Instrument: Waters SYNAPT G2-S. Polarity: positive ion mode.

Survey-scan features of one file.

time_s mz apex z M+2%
760 509.324 1.4e3 - -
760 829.666 1.2e3 - -
760 832.686 1.1e3 1 -
760 789.638 1.1e3 - -
760 1040.781 1.1e3 1 -
760 705.503 1.1e3 - -
760 516.426 9.4e2 - -
760 836.769 8.6e2 1 -
760 677.512 8.4e2 - -
760 883.710 6.6e2 - -
760 816.654 6.6e2 - -
760 801.638 6.4e2 - -
760 689.488 6.3e2 - -
760 801.696 6.2e2 - -
760 133.087 5.7e2 - -
760 584.613 5.1e2 - -
760 759.559 4.8e2 1 -
760 740.676 4.6e2 - -
760 787.677 4.6e2 1 -
760 875.789 4.4e2 - -
760 703.547 4.4e2 - -
760 799.680 4.3e2 - -
760 488.394 4.1e2 - -
760 762.610 4.1e2 - -
760 633.513 3.9e2 - -
760 846.753 3.9e2 - -
760 621.452 3.8e2 - -
760 844.701 3.7e2 - -
760 442.300 3.6e2 - -
760 868.683 3.4e2 - -
760 703.494 3.3e2 - -
760 863.790 3.3e2 - -
761 841.669 1.1e3 - -
761 803.658 6.6e2 - -
761 766.574 5.5e2 - -
761 395.168 5.2e2 - -
761 678.478 4.8e2 - -
761 839.575 4.6e2 - -
761 744.547 3.6e2 - -
761 1014.757 3.6e2 - -
761 842.709 3.4e2 - -
761 692.494 3.4e2 - -
762 848.775 6.9e2 - -
762 726.535 6.9e2 - -
762 899.774 6.1e2 - -
762 834.754 5.3e2 - -
762 871.716 4.3e2 - -
762 662.503 3.6e2 - -
762 524.477 3.5e2 - -
763 817.666 1.7e3 - -
763 920.721 6.0e2 - -
763 537.483 5.3e2 - -
763 808.583 4.6e2 - -
763 787.579 4.5e2 - -
763 802.698 4.3e2 - -
763 745.547 4.0e2 - -
763 917.697 3.7e2 - -
763 845.680 3.6e2 - -
763 765.564 3.5e2 - -
764 857.696 8.7e2 - -
764 778.568 6.9e2 - -
764 795.612 6.8e2 - -
764 258.280 6.3e2 - -
764 827.653 5.9e2 - -
764 794.712 5.3e2 - -
764 813.694 5.3e2 1 -
764 821.630 5.2e2 - -
764 601.435 5.2e2 - -
764 870.736 5.1e2 - -
764 905.682 4.5e2 - -
764 829.684 4.4e2 - -
764 816.643 3.9e2 - -
764 783.728 3.6e2 - -
764 273.168 3.5e2 - -
764 807.723 3.4e2 - -
764 764.561 3.3e2 - -
765 970.739 9.9e2 1 -
765 790.652 8.2e2 - -
765 922.737 5.1e2 - -
765 717.508 4.4e2 - -
765 658.510 3.9e2 - -
765 748.564 3.7e2 - -
765 850.781 3.3e2 - -
766 919.714 1.1e3 - -
766 869.709 5.9e2 - -
766 842.671 5.9e2 - -
766 867.685 5.1e2 - -
766 877.652 5.0e2 - -
766 354.286 4.7e2 - -
766 842.727 4.5e2 - -
766 788.614 3.4e2 - -
766 733.577 3.2e2 - -
767 856.557 2.0e3 - -
767 997.759 1.2e3 1 -
767 686.557 8.4e2 1 -
767 891.663 6.1e2 - -
767 745.534 4.8e2 - -
767 747.543 4.6e2 - -
767 512.415 3.9e2 - -
767 827.619 3.8e2 - -
768 840.588 2.3e3 1 -
768 822.754 1.0e3 - -
768 811.585 7.8e2 1 -
768 689.489 5.8e2 - -
768 971.738 5.1e2 - -
768 577.442 4.8e2 - -
768 844.675 4.1e2 - -
768 601.518 4.0e2 - -
768 870.743 3.9e2 1 -
768 871.655 3.8e2 - -
768 313.185 3.7e2 - -
768 702.537 3.3e2 - -
769 831.549 3.7e3 - -
769 504.439 7.4e2 - -
769 755.498 5.9e2 - -
769 810.740 5.5e2 - -
769 898.535 4.8e2 - -
769 775.584 3.7e2 - -
770 1091.810 4.4e3 1 24
770 1075.836 4.2e3 1 28
770 383.315 4.0e3 1 -
770 996.754 2.2e3 - -
770 782.722 9.0e2 - -
770 920.706 5.4e2 - -
770 520.413 4.8e2 - -
770 882.561 4.5e2 - -
770 802.641 4.3e2 - -
770 734.532 4.2e2 1 -
770 594.456 3.6e2 - -
771 953.725 1.5e3 1 -
771 817.667 1.3e3 - -
771 926.713 1.0e3 1 33
771 783.567 8.8e2 - -
771 809.738 4.9e2 - -
771 576.508 4.9e2 - -
771 526.430 4.2e2 - -
771 663.465 4.0e2 - -
771 771.472 3.5e2 - -
772 677.474 6.4e2 - -
772 550.344 5.7e2 - -
772 601.438 5.7e2 - -
772 787.597 5.3e2 - -
772 915.679 4.9e2 - -
772 806.723 4.1e2 - -
772 849.621 3.8e2 - -
772 747.572 3.7e2 - -
772 884.752 3.4e2 - -
772 756.501 3.4e2 - -
772 883.720 3.3e2 - -
772 896.713 3.2e2 - -
773 795.600 3.0e3 1 -
773 856.564 1.1e3 1 36
773 921.727 6.7e2 1 -
773 900.800 6.2e2 - -
773 770.564 5.2e2 1 -
773 894.707 4.5e2 - -
773 790.586 4.1e2 - -
773 704.549 3.9e2 - -
774 830.546 6.4e3 - -
774 952.729 2.6e3 1 -
774 832.549 1.2e3 1 -
774 841.668 9.6e2 - -
774 789.630 9.0e2 1 -
774 818.669 8.0e2 1 -
774 827.711 6.5e2 - -
774 785.565 5.3e2 - -
774 787.622 5.3e2 - -
774 689.532 5.1e2 - -
774 720.526 4.9e2 - -
774 733.519 4.8e2 - -
774 884.722 4.7e2 - -
774 701.533 4.5e2 - -
774 539.356 4.1e2 - -
774 867.694 3.3e2 - -
776 843.681 1.5e3 1 -
776 815.645 1.5e3 - -
776 810.754 1.3e3 - -
776 794.724 1.0e3 - -
776 768.707 9.5e2 - -
776 575.504 9.4e2 - -
776 857.707 9.2e2 1 -
776 705.506 8.7e2 - -
776 848.766 8.4e2 - -
776 827.647 8.0e2 - -
776 874.786 7.9e2 - -
776 823.755 7.6e2 - -
776 813.597 7.2e2 - -
776 792.667 6.1e2 - -
776 891.672 5.9e2 - -
776 837.775 5.8e2 - -
776 761.571 5.7e2 1 -
776 663.457 5.7e2 - -
776 184.074 5.6e2 - -
776 658.517 5.2e2 - -
776 859.693 5.2e2 - -
776 801.684 5.2e2 - -
776 766.692 4.6e2 - -
776 539.383 4.5e2 - -
776 199.181 4.4e2 - -
776 820.727 4.3e2 - -
